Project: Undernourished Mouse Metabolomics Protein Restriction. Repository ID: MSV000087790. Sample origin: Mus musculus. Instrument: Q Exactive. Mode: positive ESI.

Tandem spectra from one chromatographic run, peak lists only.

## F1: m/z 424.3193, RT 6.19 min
81.0721:8 91.0570:5 93.0728:4 95.0882:5 105.0735:7 107.0890:4 119.0892:6 145.1067:4 157.1061:6 159.1221:6 171.1220:5 183.1215:5 197.1389:5 211.1554:6 225.0120:4 235.1554:4 259.1790:4 335.2462:11 353.2583:27 371.2694:100 371.3158:7 387.6843:3 424.3183:12

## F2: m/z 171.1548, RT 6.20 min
55.0562:19 72.0467:100 83.0882:23 89.0737:90 89.9428:4 108.9925:3 171.1545:91

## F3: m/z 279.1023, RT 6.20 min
57.0720:3 67.0563:5 81.0724:6 95.0885:5 109.0682:2 109.1050:2 121.0322:2 123.1201:2 124.0923:2 132.9808:2 149.0280:41 173.0572:5 180.0016:2 201.0526:27 205.0929:3 219.0639:35 279.1019:100

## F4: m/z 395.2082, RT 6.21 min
67.0564:7 79.0567:9 81.0723:5 93.0726:5 95.0888:5 107.0526:60 110.0251:3 110.0621:3 134.0645:7 152.0753:9 152.8555:3 174.0970:6 201.1449:10 213.1088:5 216.1345:3 228.1309:3 229.1406:62 243.1570:3 268.8580:3 271.1529:8 273.1317:8 274.1342:5 278.2283:3 280.2450:4 288.1552:13 289.1636:89 322.1723:6 395.2073:100

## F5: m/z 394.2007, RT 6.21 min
55.0563:5 67.0564:24 69.0721:6 79.0567:8 81.0726:25 91.0571:7 93.0728:10 95.0886:16 107.0525:9 107.0888:7 109.1045:6 121.1046:6 123.1203:6 198.0982:8 213.1093:8 227.1244:8 229.1413:14 243.1566:5 272.1248:7 273.1319:14 277.2257:21 279.2405:12 288.1552:30 300.0669:7 321.1708:17 335.1856:12 359.1988:14 394.2007:100

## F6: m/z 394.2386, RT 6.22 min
55.0562:24 67.0565:59 69.0721:29 79.0567:38 81.0724:89 83.0880:19 91.0569:20 93.0728:36 95.0886:63 97.0679:21 107.0528:31 107.0890:30 109.1046:25 121.1050:24 149.1371:21 213.1086:25 227.1251:19 229.1409:20 272.1235:21 273.1321:50 277.2245:55 279.2407:52 287.1487:23 288.1563:100 300.0670:31 321.1690:73 335.1838:24 359.2003:51

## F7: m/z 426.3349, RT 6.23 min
81.0724:7 93.0727:5 95.0884:7 105.0732:8 107.0889:8 109.1047:4 119.0893:9 121.1050:3 131.0897:5 133.1055:6 145.1056:10 147.1214:7 157.1060:5 159.1219:9 161.1376:4 185.1383:5 199.1543:7 209.1389:4 213.1703:8 227.1504:3 227.1857:4 239.1867:4 245.1608:5 319.2513:4 337.2625:6 355.2738:100 373.2848:52 426.3347:3

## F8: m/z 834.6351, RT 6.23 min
81.0724:7 93.0727:6 95.0885:7 105.0732:7 107.0889:8 119.0893:9 121.1050:4 131.0896:5 133.1054:7 145.1057:9 147.1215:6 157.1060:5 159.1217:9 161.1377:5 171.1222:4 173.1380:3 185.1383:5 199.1542:7 209.1387:4 213.1703:10 227.1862:5 245.1611:6 319.2517:4 337.2625:5 355.2738:100 373.2848:73 391.2959:8 426.3341:29

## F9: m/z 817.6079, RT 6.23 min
55.0563:4 81.0725:7 93.0729:6 95.0885:6 101.0630:4 105.0732:9 107.0890:8 109.1045:4 119.0894:9 121.1052:4 131.0898:5 133.1052:8 145.1059:11 147.1216:7 157.1056:5 159.1219:11 161.1375:4 185.1382:6 199.1547:7 209.1390:5 213.1703:9 227.1870:5 239.1870:5 245.1612:5 319.2505:5 337.2634:6 355.2738:100 373.2848:70

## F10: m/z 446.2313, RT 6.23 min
55.0562:5 57.0357:7 61.0305:4 69.0357:34 71.0514:4 81.0361:5 83.0517:11 85.0310:10 91.0419:3 91.0569:8 93.0730:7 99.0470:3 105.0732:4 107.0890:15 111.0477:8 119.0893:100 129.0589:13 133.0691:26 135.0848:16 147.0699:22 149.0643:9 295.1266:4 429.2035:6

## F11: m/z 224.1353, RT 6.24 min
53.0404:3 56.9443:3 58.0672:13 60.0829:9 72.9393:4 79.0568:17 91.0570:16 93.0728:65 95.0518:4 97.9718:3 105.0479:3 107.0525:3 113.9673:16 119.0529:6 121.0687:24 131.9780:3 141.9630:10 155.9795:3 159.9742:10 165.0597:33 177.9627:2 200.9783:4 224.1350:100

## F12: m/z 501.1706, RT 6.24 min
79.0567:9 81.0361:7 95.0517:6 107.0525:100 107.0892:10 109.0318:18 123.0480:13 125.1003:5 131.0897:6 133.1042:5 149.0999:7 151.0440:7 153.0222:7 165.0239:27 177.0237:22 183.0349:12 191.0399:7 195.0357:30 247.9866:6 267.0733:7 285.0825:7 312.0967:5 313.0805:15 332.3141:6 373.9229:5 394.8098:6 395.1241:26 407.1232:45

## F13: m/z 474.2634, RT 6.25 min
57.0355:7 67.0565:4 69.0357:19 71.0513:6 83.0518:8 85.0311:7 91.0571:6 93.0729:7 95.0884:6 105.0726:7 107.0891:11 116.9477:4 119.0894:100 121.1047:4 129.0590:6 133.0689:20 135.0847:9 141.0791:5 147.0696:13 149.0650:8 287.1820:5 295.1290:10 366.0266:5 429.2049:7

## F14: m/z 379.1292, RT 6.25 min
107.0526:22 123.0111:3 141.0222:4 147.0485:5 153.0229:12 165.0234:100 183.0342:28 183.9768:3 260.9536:3 273.0847:23 285.0846:45 337.8250:3

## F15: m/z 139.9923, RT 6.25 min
57.9368:23 58.0671:15 76.0313:5 83.0630:6 116.9756:100

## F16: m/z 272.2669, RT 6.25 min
55.0563:11 56.0515:14 57.0720:7 58.0672:5 67.0564:11 69.0721:9 79.0567:7 81.0725:9 82.0676:5 83.0882:6 93.0729:4 95.0885:9 97.1042:3 224.2441:11 231.2588:7 236.2433:7 254.2556:100

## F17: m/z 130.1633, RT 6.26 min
57.0720:7 74.0260:8 74.0989:9 78.0011:5 84.0836:4 86.0994:2 87.0068:26 88.1149:45 96.0122:1 113.9672:5 115.0666:2 130.1632:100

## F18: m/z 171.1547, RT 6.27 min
55.0563:21 72.0467:100 83.0880:31 89.0737:88 111.0841:6 113.0632:4 148.9819:3 171.1545:96

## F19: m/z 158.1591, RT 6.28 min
55.9364:5 56.0515:6 57.0720:19 69.0722:5 70.0672:3 86.0989:6 102.0946:42 112.1157:9 128.9548:4 158.1590:100

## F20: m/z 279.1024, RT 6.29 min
57.0718:3 65.0409:2 67.0563:6 81.0725:5 95.0887:5 121.0322:2 129.0726:2 149.0281:48 173.0569:6 198.9861:1 201.0528:25 205.0912:2 219.0637:42 279.1020:100

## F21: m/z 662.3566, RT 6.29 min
57.9078:5 58.8903:5 81.0724:10 88.9957:5 91.0570:11 105.0729:9 119.0526:23 126.0260:100 145.1057:8 147.0488:51 159.1215:12 161.1371:7 199.1561:7 261.0412:7 289.9396:7 337.2631:20 354.9310:6 462.2835:30 480.2958:27 543.3810:6

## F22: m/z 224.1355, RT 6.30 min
53.0405:2 56.9441:3 58.0672:16 60.0829:8 72.9394:4 79.0567:20 91.0572:17 93.0728:65 97.9719:3 103.0572:3 105.0482:3 113.9674:19 119.0533:7 121.0686:23 131.9780:4 141.9633:12 155.9798:5 159.9740:14 165.0599:34 177.9620:2 200.9786:4 224.1351:100

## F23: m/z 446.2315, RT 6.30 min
55.0562:4 57.0355:8 61.0306:3 69.0357:42 81.0360:5 83.0519:11 85.0312:11 91.0571:6 93.0728:8 105.0733:4 107.0890:17 111.0476:8 119.0893:100 129.0587:11 133.0691:31 135.0847:19 147.0697:33 149.0646:13 295.1267:9 429.2047:8

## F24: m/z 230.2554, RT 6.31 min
57.0719:67 58.0672:80 62.0621:9 69.0720:3 71.0878:3 99.0837:4 121.9765:3 141.0959:10 165.9678:3 212.2436:4 213.1550:17 230.2549:100

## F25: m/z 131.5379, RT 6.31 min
69.0721:5 79.0014:7 86.0991:100 88.0070:80 97.0126:34 115.9677:13 116.9755:3

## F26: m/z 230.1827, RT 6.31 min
57.0719:100 58.0672:56 62.0623:4 69.0720:4 71.0877:3 99.0835:12 120.9693:3 121.9771:4 127.0798:4 141.0953:17 195.1447:5 213.1551:31

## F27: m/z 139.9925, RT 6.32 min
57.9367:20 58.0672:15 83.0628:10 98.9642:6 116.9755:100 126.1180:6

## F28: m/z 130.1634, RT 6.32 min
57.0719:8 74.0261:9 74.0986:11 74.9999:2 78.0012:10 84.0835:3 86.0091:2 86.0993:2 87.0067:37 88.1148:52 96.0122:2 113.9672:8 130.1631:100

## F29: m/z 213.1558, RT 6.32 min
57.0719:100 67.0562:6 69.0721:9 81.0724:7 88.0783:27 93.0725:5 99.0836:14 109.1047:8 141.0955:14

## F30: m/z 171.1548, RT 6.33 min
55.0563:22 72.0466:100 83.0880:29 89.0737:99 111.0836:3 148.9818:4 152.8613:3 171.1545:97

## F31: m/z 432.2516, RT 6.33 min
69.0357:8 79.0566:3 93.0728:9 105.0732:100 121.0686:28 129.0585:5 267.1309:5 387.1893:10

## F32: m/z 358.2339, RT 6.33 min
52.0768:4 57.0719:100 78.9124:4 81.0723:7 95.0522:5 107.0890:6 109.0678:10 119.0895:8 121.1053:7 123.0843:7 133.1047:7 137.0641:12 147.1208:6 165.1321:8 170.8584:4 175.1172:5 221.1238:12 239.1354:32 249.1920:11 267.2043:16 277.1885:22 295.1989:46

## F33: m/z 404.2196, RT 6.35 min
69.0357:16 83.0515:4 85.0310:4 93.0728:18 105.0732:100 111.0474:4 121.0686:38 129.0583:5 147.0699:4 267.1309:3 387.1912:3

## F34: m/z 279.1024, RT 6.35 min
57.0720:4 67.0564:7 81.0726:8 86.1072:2 95.0887:8 106.0684:4 109.1044:4 121.0316:2 123.1206:3 149.0281:48 173.0571:7 201.0527:28 219.0637:37 240.9114:2 279.1019:100

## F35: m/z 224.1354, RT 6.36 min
56.9442:5 58.0672:15 60.0828:10 72.9394:5 73.0671:2 79.0567:23 91.0570:18 93.0728:69 95.0520:4 97.9717:5 103.0574:3 105.0481:3 113.9672:22 119.0531:8 121.0687:22 131.9784:4 137.9683:2 141.9631:13 149.0278:5 150.0311:7 155.9797:6 159.9741:13 165.0598:35 177.9616:3 178.0638:3 200.9787:4 224.1350:100

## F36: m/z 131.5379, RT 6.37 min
69.0721:6 79.0013:6 86.0991:100 88.0069:96 97.0126:48 115.9678:16 116.9757:5

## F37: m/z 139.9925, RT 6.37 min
57.9368:28 58.0671:24 83.0629:7 106.0686:7 116.9756:100 138.0357:6 139.9927:6

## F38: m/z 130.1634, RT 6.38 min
57.0719:10 74.0260:7 74.0988:10 78.0012:11 84.0833:3 87.0067:54 88.1148:44 96.0126:3 113.9672:9 130.1632:100

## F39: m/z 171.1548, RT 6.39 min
55.0562:21 72.0467:100 83.0881:27 89.0737:81 148.9818:4 171.1545:85

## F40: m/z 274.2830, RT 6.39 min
55.0562:11 57.0719:7 60.0464:100 67.0564:15 69.0721:11 70.9130:5 81.0723:12 83.0880:8 95.0885:24 96.9046:5 106.0903:5 109.1046:9 111.9264:5 123.1197:6 149.1615:5 226.2604:15 238.2595:9 239.1363:7 256.2715:71 274.2824:74

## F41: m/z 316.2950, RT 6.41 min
55.0561:5 56.0515:5 60.0465:100 67.0565:11 69.0720:9 74.0622:3 79.0565:5 81.0724:12 83.0881:5 93.0729:5 95.0884:9 100.8684:5 107.0892:4 241.2803:3 280.2712:9 298.2833:15 316.2938:54

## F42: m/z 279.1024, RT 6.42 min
57.0719:4 67.0564:9 81.0724:9 91.0571:2 95.0886:9 149.0281:49 173.0570:5 201.0526:27 219.0635:39 279.1019:100

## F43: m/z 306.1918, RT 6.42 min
95.0883:4 122.0763:5 123.0840:8 126.1077:7 137.1003:3 150.0723:14 151.0801:100 162.0727:12 191.1128:14 255.1455:4 270.1691:6 288.1812:10 306.1922:45

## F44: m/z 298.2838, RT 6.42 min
55.0563:18 56.0516:17 67.0565:14 69.0723:10 79.0569:7 81.0726:17 83.0883:6 91.0574:5 95.0887:9 109.1047:5 249.7207:4 250.2605:7 262.2619:7 280.2718:100 280.3020:6

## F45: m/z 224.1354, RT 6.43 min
53.0406:3 56.9442:4 58.0672:16 60.0829:8 72.9394:4 79.0567:22 91.0571:19 93.0729:68 95.0518:4 97.9718:4 103.0575:3 113.9673:24 114.9517:2 119.0528:9 121.0686:23 131.9783:4 141.9630:14 155.9798:4 159.9741:15 165.0599:39 177.9616:2 200.9788:5 224.1350:100

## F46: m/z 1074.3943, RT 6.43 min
69.0357:9 95.0521:5 105.0368:100 107.0525:46 119.0529:4 127.0432:7 213.0976:16 249.0831:6 267.0944:24

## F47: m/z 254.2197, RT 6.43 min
55.0562:19 57.0354:7 57.0720:5 67.0564:73 69.0721:16 72.9876:5 79.0568:27 79.9511:5 81.0724:72 83.0881:20 91.0571:7 93.0730:27 95.0884:100 97.1040:12 107.0889:19 109.1047:67 119.0890:7 121.1046:29 123.1208:7 135.1208:19 189.1693:6 191.1861:9 193.1067:6 201.1699:15 237.1921:38 254.2198:20

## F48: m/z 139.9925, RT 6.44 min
57.9369:36 58.0671:27 69.0721:7 116.9755:100 132.9162:6

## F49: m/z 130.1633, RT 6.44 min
57.0718:8 61.9500:1 74.0260:6 74.0987:11 78.0012:6 84.0833:3 87.0067:26 88.1148:44 112.0801:1 113.9673:5 117.8442:1 130.1631:100

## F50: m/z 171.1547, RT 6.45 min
55.0562:25 69.0722:3 72.0467:99 83.0881:26 89.0737:96 93.0729:5 111.0841:6 171.1545:100

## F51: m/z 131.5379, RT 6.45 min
69.0721:4 79.0014:5 86.0991:100 88.0070:92 97.0126:47 115.9675:14 116.9756:4
